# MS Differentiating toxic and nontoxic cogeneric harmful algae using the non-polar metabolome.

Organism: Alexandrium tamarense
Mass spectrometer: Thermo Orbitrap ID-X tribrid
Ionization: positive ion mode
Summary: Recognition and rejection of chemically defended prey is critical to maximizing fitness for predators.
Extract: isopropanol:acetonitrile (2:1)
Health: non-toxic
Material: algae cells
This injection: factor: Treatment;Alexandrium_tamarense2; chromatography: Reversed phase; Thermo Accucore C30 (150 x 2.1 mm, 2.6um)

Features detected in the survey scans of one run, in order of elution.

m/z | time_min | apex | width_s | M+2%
474.342 | 1.36 | 1.2e6 | 6 | -
514.374 | 1.36 | 7.6e5 | 36 | -
484.363 | 1.37 | 6.9e5 | 36 | -
398.363 | 1.38 | 1.2e6 | 4 | -
342.300 | 1.39 | 3.5e6 | 4 | -
297.242 | 1.39 | 2.2e6 | 4 | -
384.347 | 1.39 | 1.7e6 | 4 | -
444.368 | 1.39 | 1.1e6 | 8 | -
279.232 | 1.39 | 8.2e5 | 4 | -
297.326 | 1.41 | 3.4e6 | 4 | -
492.353 | 1.41 | 2.0e6 | 4 | -
553.385 | 1.42 | 6.0e5 | 3 | -
533.272 | 1.42 | 3.8e6 | 3 | -
349.237 | 1.42 | 2.2e6 | 3 | -
556.348 | 1.42 | 2.1e6 | 3 | -
257.190 | 1.42 | 6.6e5 | 3 | -
372.311 | 1.43 | 2.2e6 | 6 | -
536.358 | 1.43 | 8.9e5 | 3 | -
458.288 | 1.43 | 6.6e5 | 3 | -
277.216 | 1.43 | 6.0e5 | 4 | -
416.337 | 1.44 | 9.4e5 | 9 | -
664.384 | 1.44 | 7.4e5 | 5 | -
428.373 | 1.44 | 7.1e5 | 13 | -
500.395 | 1.44 | 5.8e5 | 20 | -
692.416 | 1.45 | 1.3e6 | 4 | 13
414.358 | 1.45 | 9.1e5 | 8 | -
674.468 | 1.45 | 7.2e5 | 3 | -
458.384 | 1.45 | 6.8e5 | 15 | -
630.442 | 1.46 | 1.1e6 | 3 | -
486.379 | 1.46 | 9.0e5 | 17 | -
637.229 | 1.46 | 8.6e5 | 3 | -
542.390 | 1.47 | 1.8e6 | 4 | -
586.416 | 1.47 | 1.5e6 | 4 | -
498.364 | 1.48 | 1.6e6 | 3 | -
410.290 | 1.48 | 7.5e5 | 3 | -
514.410 | 1.48 | 6.2e5 | 20 | -
454.337 | 1.49 | 1.1e6 | 3 | -
410.311 | 1.49 | 7.7e5 | 3 | -
438.343 | 1.49 | 5.8e5 | 3 | -
718.401 | 1.50 | 4.4e6 | 3 | 7
